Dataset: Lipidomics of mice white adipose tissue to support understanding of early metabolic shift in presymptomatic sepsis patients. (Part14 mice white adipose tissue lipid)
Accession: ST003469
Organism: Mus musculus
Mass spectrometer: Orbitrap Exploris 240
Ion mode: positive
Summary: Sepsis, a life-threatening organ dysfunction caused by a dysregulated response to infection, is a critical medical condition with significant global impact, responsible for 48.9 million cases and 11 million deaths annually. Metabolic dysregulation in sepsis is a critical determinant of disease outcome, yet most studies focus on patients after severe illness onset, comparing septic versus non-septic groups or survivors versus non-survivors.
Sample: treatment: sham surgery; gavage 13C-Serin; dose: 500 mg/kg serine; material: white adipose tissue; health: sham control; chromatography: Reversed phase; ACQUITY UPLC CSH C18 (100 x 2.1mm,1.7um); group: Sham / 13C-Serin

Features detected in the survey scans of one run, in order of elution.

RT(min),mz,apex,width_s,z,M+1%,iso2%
4.27,521.118,9.5e5,5,1,45,39
4.28,224.128,8.3e5,54,-,-,-
4.30,538.181,1.7e6,5,1,53,36
4.32,598.149,1.0e6,5,1,51,43
4.34,926.249,7.0e5,5,1,87,82
4.34,488.395,3.7e5,3,-,-,-
4.35,818.242,2.0e6,7,-,-,-
4.35,726.531,1.8e6,4,1,45,11
4.35,670.468,1.4e6,3,1,37,9
4.35,711.112,3.8e5,7,1,64,61
4.37,714.250,2.3e6,5,1,72,57
4.37,878.210,6.1e5,5,1,73,75
4.37,864.195,5.2e5,5,1,82,63
4.37,764.106,4.0e5,5,-,-,-
4.38,429.089,1.3e6,8,1,39,27
4.38,850.179,1.3e6,5,1,74,66
4.38,776.195,6.9e5,5,1,59,38
4.39,804.227,3.2e6,7,1,74,63
4.39,788.196,1.7e6,4,-,-,-
4.39,789.197,1.4e6,4,-,-,-
4.40,783.110,4.1e6,6,1,70,56
4.40,727.143,3.9e6,7,1,71,60
4.40,852.230,2.5e6,5,-,-,-
4.40,819.243,1.8e6,7,1,82,37
4.40,854.229,1.8e6,5,1,50,-
4.40,808.224,1.3e6,9,1,80,49
4.40,767.135,7.6e5,5,1,64,64
4.41,503.887,3.3e6,5,2,61,-
4.41,836.253,2.4e6,5,1,71,60
4.41,1006.768,1.1e6,5,1,59,-
4.41,707.169,9.6e5,10,1,70,-
4.41,822.237,8.6e5,9,1,53,42
4.41,785.147,6.5e5,6,1,71,53
4.42,745.154,1.6e6,5,-,-,-
4.42,746.154,1.3e6,5,-,-,-
4.42,747.153,1.1e6,5,1,54,27
4.42,632.224,4.8e5,5,1,52,-
4.42,801.120,4.1e5,10,1,64,75
4.42,577.127,3.9e5,7,1,57,-
4.43,758.276,3.3e6,6,1,72,55
4.43,496.472,8.4e5,5,1,35,-
4.43,656.190,4.6e5,6,1,59,-
4.45,239.095,1.7e6,5,-,-,-
4.45,535.170,1.3e6,6,1,54,37
4.45,223.067,6.2e5,4,-,-,-
4.45,223.059,4.2e5,3,-,-,-
4.46,972.164,3.0e6,9,-,-,-
4.46,221.084,1.5e6,5,-,-,-
4.46,927.250,6.3e5,5,1,86,49
4.46,553.141,4.7e5,4,-,-,-
4.47,973.165,3.1e6,5,1,87,47
4.47,424.334,2.6e6,6,1,30,9
4.47,580.228,2.4e6,5,1,56,33
4.47,431.068,1.2e6,5,1,39,25
4.47,1028.226,9.4e5,5,1,99,103
4.47,926.250,6.7e5,5,-,-,-
4.47,573.126,6.3e5,5,1,53,43
4.48,423.326,1.1e6,6,-,-,-
4.49,422.399,2.1e6,5,1,35,-
4.51,801.552,4.1e6,5,1,52,15
4.51,822.481,2.2e6,5,1,57,19
4.53,714.250,1.4e6,5,1,66,51
4.53,829.584,9.2e5,5,1,62,-
4.54,376.313,5.0e6,5,2,51,-
4.54,836.200,1.3e6,6,-,-,-
4.54,239.103,3.8e5,31,-,-,-
4.54,672.130,3.7e5,20,-,-,-
4.55,751.619,4.9e6,5,1,58,13
4.55,837.199,1.3e6,5,-,-,-
4.55,838.198,1.2e6,5,1,38,-
4.55,1000.195,5.5e5,4,1,67,-
4.55,360.363,5.5e5,52,-,-,-
4.55,763.220,4.2e5,5,1,73,-
4.55,762.217,4.2e5,5,-,-,-
4.55,892.262,3.8e5,5,-,-,-
4.56,299.062,4.7e6,5,-,-,-
4.56,202.078,4.4e6,5,1,12,-
4.56,297.082,3.2e6,5,1,19,13
4.56,355.070,3.0e6,5,1,31,18
4.56,654.210,2.9e6,4,1,56,33
4.56,613.098,2.4e6,4,1,60,-
4.56,613.111,2.0e6,4,-,-,-
4.56,633.092,1.6e6,4,1,46,39
4.56,203.086,1.1e6,5,-,-,-
4.56,300.061,9.9e5,4,-,-,-
4.56,281.052,9.5e5,4,-,-,-
4.56,301.059,6.6e5,5,-,-,-
4.56,638.179,5.0e5,4,1,56,-
4.56,896.165,4.4e5,12,-,-,-
4.56,424.363,3.7e5,6,-,-,-
4.57,626.180,7.7e5,5,1,51,-
4.57,373.081,7.4e5,5,-,-,-
4.57,225.043,5.6e5,5,-,-,-
4.57,823.604,5.1e5,5,-,-,-
4.57,268.979,3.8e5,5,-,-,-
4.59,897.166,3.9e5,9,-,-,-
4.60,554.442,5.7e6,4,1,38,9
4.60,778.210,9.5e5,6,1,73,-
4.60,554.174,5.1e5,6,-,-,-
4.60,834.273,5.0e5,6,-,-,-
4.60,835.276,4.3e5,5,-,-,-
4.60,836.273,3.7e5,6,-,-,-
4.61,783.165,5.6e5,6,1,73,57
4.63,490.232,1.5e6,5,1,41,19
4.63,806.242,9.1e5,5,1,71,61
4.63,653.124,7.3e5,7,1,58,47
4.63,799.140,4.0e5,6,1,64,-
4.64,743.174,1.6e6,7,1,67,52
4.64,820.259,4.2e5,5,1,78,66
4.68,926.249,7.0e5,3,-,-,-
4.72,447.118,4.2e6,6,-,-,-
4.72,556.194,1.8e6,3,-,-,-
4.73,519.139,5.7e6,6,1,55,-
4.75,778.110,6.2e6,6,-,-,-
4.75,803.244,5.9e6,8,-,-,-
4.75,268.978,5.4e6,6,-,-,-
4.75,790.248,4.3e6,8,-,-,-
4.75,791.248,3.5e6,7,1,60,-
4.75,227.022,2.8e6,8,-,-,-
4.76,223.064,5.7e6,4,-,-,-
4.76,821.281,5.5e6,9,1,76,-
4.76,285.010,5.0e6,5,-,-,-
4.76,281.051,3.8e6,5,-,-,-
4.76,308.026,3.8e6,6,-,-,-
4.76,227.450,3.1e6,6,-,-,-
4.76,415.037,2.9e6,5,-,-,-
4.77,297.082,5.3e6,6,-,-,-
4.77,778.351,4.8e6,6,-,-,-
4.77,761.210,2.7e6,6,-,-,-
4.77,341.018,2.3e6,7,-,-,-
4.78,521.136,2.0e6,5,-,-,-
4.78,390.112,1.8e6,5,-,-,-
4.79,248.059,3.2e6,6,-,-,-
4.83,614.162,1.0e6,15,1,43,-
4.84,448.118,6.1e5,5,-,-,-
4.85,912.198,2.7e6,5,1,72,62
4.85,573.126,1.6e6,5,1,57,45
4.85,557.152,8.7e5,3,-,-,-
4.85,672.242,4.9e5,16,-,-,-
4.86,376.313,3.1e6,5,2,65,-
4.86,580.227,4.7e5,4,-,-,-
4.87,751.620,4.7e6,6,1,53,15
4.89,629.196,1.4e6,38,-,-,-
4.91,790.211,6.2e6,6,1,63,56
4.91,789.197,6.5e5,6,-,-,-
4.92,783.110,3.2e6,6,1,72,63
4.92,705.212,1.8e6,48,1,42,-
4.92,818.240,1.4e6,6,-,-,-
4.92,804.226,1.3e6,5,1,81,59
4.92,764.271,6.9e5,4,-,-,-
4.92,759.277,4.1e5,8,1,62,-
4.92,822.147,3.7e5,5,-,-,-
4.93,788.196,7.7e5,6,-,-,-
4.93,764.106,5.1e5,4,-,-,-
4.93,631.194,4.6e5,35,1,33,-
4.93,728.140,4.2e5,7,-,-,-
4.93,655.103,4.2e5,3,-,-,-
4.93,894.998,4.0e5,3,-,-,-
4.94,240.096,6.9e5,75,-,-,-
4.94,554.175,6.9e5,70,-,-,-
4.95,802.162,1.1e6,5,1,75,36
4.96,801.161,1.3e6,5,-,-,-
4.96,730.245,6.8e5,8,-,-,-
4.96,727.143,4.2e5,10,-,-,-
4.96,732.244,3.8e5,8,-,-,-
4.97,430.653,1.1e6,6,3,78,-
4.97,865.233,7.7e5,10,-,-,-
4.98,645.476,2.5e6,6,2,80,-
4.98,555.176,3.9e5,69,-,-,-
4.99,776.305,4.5e5,6,-,-,-
5.00,503.108,4.0e6,5,1,44,28
5.00,613.164,1.5e6,15,-,-,-
5.00,624.255,1.2e6,5,1,61,36
5.00,686.182,8.6e5,5,1,57,44
5.00,579.196,4.9e5,9,1,59,42
5.00,595.136,4.7e5,9,-,-,-
5.02,568.457,3.9e6,5,1,37,12
5.02,598.222,4.2e5,11,-,-,-
5.03,221.111,1.7e6,3,-,-,-
5.03,736.541,7.4e5,5,-,-,-
5.03,850.252,5.7e5,3,-,-,-
5.03,304.300,5.2e5,3,-,-,-
5.05,818.242,1.9e6,5,1,73,-
5.05,656.190,1.3e6,5,1,56,41
5.05,821.239,5.8e5,5,-,-,-
5.06,912.197,1.7e6,6,1,79,74
5.06,596.223,1.1e6,17,1,51,-
5.06,896.166,4.9e5,12,1,86,80
5.07,968.259,4.1e5,5,1,96,90
5.08,864.232,9.6e5,12,-,-,-
5.08,866.232,7.2e5,11,-,-,-
5.08,940.228,7.0e5,4,1,89,67
5.08,850.178,6.1e5,4,1,70,65
5.08,1001.196,5.0e5,6,1,83,53
5.09,1000.196,4.9e5,7,-,-,-
5.10,972.164,2.4e6,8,1,97,88
5.10,566.213,2.4e6,5,1,55,34
5.10,822.146,2.4e6,5,1,72,65
5.10,878.202,4.3e5,5,1,83,67
5.11,1028.227,7.8e5,8,1,86,84
